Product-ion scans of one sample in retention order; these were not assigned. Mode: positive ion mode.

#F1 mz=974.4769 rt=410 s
184.074 (999)
86.097 (195)
125.000 (162)
974.480 (152)
185.078 (49)

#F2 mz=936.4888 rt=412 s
184.074 (999)
86.097 (254)
936.491 (214)
125.000 (126)
185.078 (68)

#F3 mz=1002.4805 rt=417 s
184.074 (999)
86.097 (310)
1002.473 (275)
125.000 (148)
91.933 (110)
185.077 (88)
198.090 (86)

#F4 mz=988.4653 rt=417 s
184.074 (999)
86.097 (317)
988.458 (184)
125.000 (153)
91.933 (99)
185.077 (78)

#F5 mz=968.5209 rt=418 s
184.074 (999)
86.097 (216)
125.000 (115)
968.521 (106)
185.077 (60)

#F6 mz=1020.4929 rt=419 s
184.074 (999)
86.097 (235)
1020.493 (196)
125.000 (136)
91.930 (75)
185.077 (62)

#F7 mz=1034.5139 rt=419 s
184.074 (999)
86.097 (210)
1034.510 (196)
125.000 (131)
185.077 (50)

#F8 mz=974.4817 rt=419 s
184.074 (999)
86.097 (216)
974.484 (139)
125.000 (119)
91.932 (66)
185.078 (63)

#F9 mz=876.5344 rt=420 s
184.074 (999)
86.097 (201)
125.000 (98)
91.933 (67)

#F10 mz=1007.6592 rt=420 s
184.074 (999)
86.097 (251)
91.933 (186)
125.000 (166)

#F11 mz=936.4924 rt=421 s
184.074 (999)
86.097 (268)
936.489 (187)
125.000 (130)
185.077 (52)

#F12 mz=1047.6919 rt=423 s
184.074 (999)
86.097 (257)
125.000 (133)
91.928 (74)
91.934 (41)

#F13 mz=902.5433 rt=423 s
184.074 (999)
86.097 (220)
125.001 (105)

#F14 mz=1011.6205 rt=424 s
1011.620 (999)
184.074 (429)
219.175 (365)
86.097 (106)
125.001 (74)
91.934 (46)
91.928 (36)
733.433 (19)
542.504 (19)
636.617 (19)
220.179 (18)
762.957 (18)

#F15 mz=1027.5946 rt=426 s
184.074 (999)
86.097 (243)
1027.579 (228)
125.000 (109)
185.077 (56)

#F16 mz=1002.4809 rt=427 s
184.074 (999)
86.097 (324)
1002.470 (314)
125.000 (176)
198.090 (80)
185.077 (64)

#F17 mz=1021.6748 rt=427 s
184.074 (999)
86.097 (247)
91.930 (168)
125.000 (129)

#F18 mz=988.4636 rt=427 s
184.074 (999)
86.097 (299)
988.463 (197)
125.000 (136)
91.931 (72)
185.078 (58)

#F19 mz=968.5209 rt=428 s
184.074 (999)
86.097 (214)
968.521 (122)
125.000 (114)
91.931 (66)
185.077 (60)
932.548 (46)

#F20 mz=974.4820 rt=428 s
184.074 (999)
86.097 (201)
974.487 (171)
125.000 (122)
185.077 (47)

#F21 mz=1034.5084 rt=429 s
184.074 (999)
86.097 (233)
1034.503 (208)
125.000 (150)
185.077 (61)

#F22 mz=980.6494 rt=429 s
259.169 (999)
184.074 (739)
203.107 (169)
86.097 (169)
260.174 (158)
125.000 (97)

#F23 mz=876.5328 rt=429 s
184.074 (999)
86.097 (183)
876.530 (117)
125.000 (107)

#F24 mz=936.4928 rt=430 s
184.074 (999)
86.097 (234)
936.492 (186)
125.000 (114)

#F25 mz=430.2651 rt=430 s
358.309 (999)
430.263 (344)
359.311 (155)
91.932 (153)
59.061 (151)
394.286 (78)

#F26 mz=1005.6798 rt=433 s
184.074 (999)
86.097 (282)
125.000 (118)
198.092 (49)

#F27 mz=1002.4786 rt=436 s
184.074 (999)
86.097 (313)
1002.476 (255)
125.001 (125)
198.089 (105)
91.930 (56)
185.077 (50)
71.074 (47)

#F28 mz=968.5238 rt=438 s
184.074 (999)
86.097 (225)
968.529 (125)
125.000 (119)
185.078 (54)
932.546 (44)

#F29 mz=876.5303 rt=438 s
184.074 (999)
86.097 (166)
876.530 (105)
125.000 (97)
185.077 (41)

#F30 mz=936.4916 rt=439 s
184.074 (999)
86.097 (253)
936.491 (171)
125.000 (145)
185.078 (64)

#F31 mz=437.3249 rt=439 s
437.325 (999)
102.128 (920)
91.931 (161)
149.024 (55)
88.113 (43)
59.061 (39)

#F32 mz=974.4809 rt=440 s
184.074 (999)
86.097 (199)
125.000 (141)
974.487 (115)
185.078 (66)
91.933 (51)

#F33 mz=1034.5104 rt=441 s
184.074 (999)
86.097 (271)
1034.508 (174)
125.000 (153)
185.077 (53)

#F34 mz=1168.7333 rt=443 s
259.170 (999)
203.107 (216)
260.173 (118)
219.103 (84)
163.039 (70)
188.084 (67)
184.074 (57)
219.175 (51)
703.271 (44)
759.334 (43)

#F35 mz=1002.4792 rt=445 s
184.074 (999)
1002.475 (290)
86.097 (275)
125.000 (125)
198.090 (80)
91.929 (78)
185.078 (54)
259.169 (47)

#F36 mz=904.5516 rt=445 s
184.074 (999)
86.097 (194)
125.000 (113)
185.077 (54)

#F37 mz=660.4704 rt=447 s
59.061 (999)
202.098 (203)
602.416 (177)
91.928 (99)
91.934 (55)

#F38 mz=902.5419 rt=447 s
184.074 (999)
86.097 (183)
125.000 (133)
902.546 (93)
91.932 (87)
185.077 (42)

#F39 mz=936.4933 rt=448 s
184.074 (999)
86.097 (242)
936.493 (174)
125.000 (124)
185.077 (55)

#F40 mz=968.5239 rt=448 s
184.074 (999)
86.097 (185)
125.000 (134)
968.521 (130)
185.077 (65)
91.929 (55)

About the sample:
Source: Homo sapiens
Mass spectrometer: Q-Exactive
Preparation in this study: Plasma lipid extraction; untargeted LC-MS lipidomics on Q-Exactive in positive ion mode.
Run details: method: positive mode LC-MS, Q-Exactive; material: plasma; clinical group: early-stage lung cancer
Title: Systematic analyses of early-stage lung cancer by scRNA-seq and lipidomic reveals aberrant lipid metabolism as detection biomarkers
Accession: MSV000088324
